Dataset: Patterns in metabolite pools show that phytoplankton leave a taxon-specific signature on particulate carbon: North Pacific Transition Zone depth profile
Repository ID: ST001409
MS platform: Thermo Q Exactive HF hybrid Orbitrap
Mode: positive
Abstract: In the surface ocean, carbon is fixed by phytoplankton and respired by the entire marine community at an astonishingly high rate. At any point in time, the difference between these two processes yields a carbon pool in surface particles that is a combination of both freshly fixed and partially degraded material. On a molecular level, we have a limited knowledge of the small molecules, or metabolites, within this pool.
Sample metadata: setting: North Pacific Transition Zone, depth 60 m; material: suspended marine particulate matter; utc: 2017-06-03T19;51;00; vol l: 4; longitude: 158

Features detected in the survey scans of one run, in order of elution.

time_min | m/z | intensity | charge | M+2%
0.25 | 339.920 | 7.0e4 | - | -
0.25 | 182.129 | 4.1e4 | - | -
0.25 | 242.284 | 3.5e4 | - | -
0.28 | 106.065 | 4.3e4 | - | -
0.31 | 150.091 | 4.2e4 | - | -
0.34 | 147.055 | 3.5e4 | - | -
0.34 | 110.080 | 3.2e4 | - | -
0.36 | 137.107 | 6.1e4 | - | -
0.37 | 130.065 | 9.1e4 | - | -
0.37 | 191.129 | 3.4e4 | - | -
0.39 | 108.081 | 1.4e5 | - | -
0.39 | 124.041 | 8.0e4 | - | -
0.39 | 122.547 | 4.1e4 | - | -
0.39 | 139.988 | 3.3e4 | - | -
0.39 | 218.129 | 3.2e4 | - | -
0.39 | 115.095 | 3.1e4 | - | -
0.40 | 122.097 | 6.5e4 | - | -
0.40 | 174.103 | 3.4e4 | - | -
0.42 | 71.061 | 3.9e4 | - | -
0.47 | 136.076 | 6.9e4 | - | -
0.47 | 332.186 | 3.6e4 | - | -
0.47 | 180.044 | 3.3e4 | - | -
0.48 | 192.138 | 3.2e4 | - | -
0.48 | 188.118 | 3.2e4 | - | -
0.50 | 536.165 | 4.4e4 | - | -
0.53 | 249.185 | 5.9e4 | - | -
0.53 | 187.097 | 3.7e4 | - | -
0.54 | 315.043 | 4.5e4 | - | -
0.54 | 203.129 | 3.4e4 | - | -
0.56 | 172.181 | 8.4e4 | - | -
0.57 | 240.171 | 3.5e4 | - | -
0.57 | 136.112 | 3.2e4 | - | -
0.59 | 153.091 | 3.6e4 | - | -
0.61 | 120.081 | 3.3e4 | - | -
0.61 | 121.076 | 3.2e4 | - | -
0.62 | 191.129 | 3.8e4 | - | -
0.62 | 177.102 | 3.4e4 | - | -
0.62 | 113.060 | 3.3e4 | - | -
0.64 | 353.352 | 3.7e4 | - | -
0.65 | 356.279 | 8.1e4 | - | -
0.67 | 107.049 | 3.6e4 | - | -
0.68 | 124.041 | 9.0e4 | - | -
0.70 | 93.045 | 3.7e4 | - | -
0.71 | 166.117 | 3.3e4 | - | -
0.71 | 106.053 | 3.2e4 | - | -
0.73 | 152.118 | 4.0e4 | - | -
0.73 | 114.055 | 3.8e4 | - | -
0.73 | 318.170 | 3.2e4 | - | -
0.76 | 165.077 | 4.6e4 | - | -
0.76 | 176.118 | 3.9e4 | - | -
0.76 | 169.108 | 3.6e4 | - | -
0.76 | 155.093 | 3.5e4 | - | -
0.76 | 156.138 | 3.2e4 | - | -
0.76 | 299.161 | 3.2e4 | - | -
0.77 | 244.119 | 3.6e4 | - | -
0.77 | 153.139 | 3.6e4 | - | -
0.79 | 158.081 | 3.2e4 | - | -
0.79 | 331.202 | 3.2e4 | - | -
0.80 | 316.285 | 3.6e4 | - | -
0.82 | 213.094 | 1.3e5 | - | -
0.84 | 399.911 | 4.6e4 | - | -
0.84 | 209.128 | 3.5e4 | - | -
0.84 | 121.072 | 3.3e4 | - | -
0.85 | 228.069 | 3.5e4 | - | -
0.87 | 196.144 | 4.4e4 | - | -
0.87 | 256.263 | 3.3e4 | - | -
0.88 | 283.165 | 3.2e4 | - | -
0.90 | 124.041 | 7.8e4 | - | -
0.94 | 246.134 | 4.5e4 | - | -
0.94 | 229.118 | 4.3e4 | - | -
0.94 | 251.985 | 4.1e4 | - | -
0.94 | 259.255 | 3.4e4 | - | -
0.94 | 90.055 | 3.3e4 | - | -
0.96 | 199.181 | 4.0e4 | - | -
0.96 | 434.669 | 3.2e4 | - | -
0.96 | 281.888 | 3.2e4 | - | -
0.96 | 136.112 | 3.1e4 | - | -
0.99 | 274.057 | 4.9e4 | - | -
0.99 | 126.086 | 4.3e4 | - | -
0.99 | 123.081 | 4.1e4 | - | -
1.00 | 153.091 | 3.1e4 | - | -
1.06 | 124.041 | 8.1e4 | - | -
1.11 | 204.113 | 4.2e4 | - | -
1.13 | 432.238 | 3.4e4 | - | -
1.13 | 326.925 | 3.3e4 | - | -
1.16 | 139.988 | 3.2e4 | - | -
1.17 | 550.709 | 5.8e4 | - | -
1.17 | 279.019 | 4.0e4 | - | -
1.17 | 214.127 | 3.1e4 | - | -
1.19 | 339.621 | 6.5e4 | - | -
1.19 | 211.300 | 4.1e4 | - | -
1.19 | 219.124 | 3.8e4 | - | -
1.19 | 194.093 | 3.6e4 | - | -
1.19 | 71.061 | 3.4e4 | - | -
1.19 | 212.895 | 3.3e4 | - | -
1.19 | 147.977 | 3.1e4 | - | -
1.22 | 147.055 | 3.9e4 | - | -
1.22 | 299.161 | 3.2e4 | - | -
1.25 | 223.096 | 3.3e4 | - | -
1.26 | 272.970 | 8.3e4 | - | -
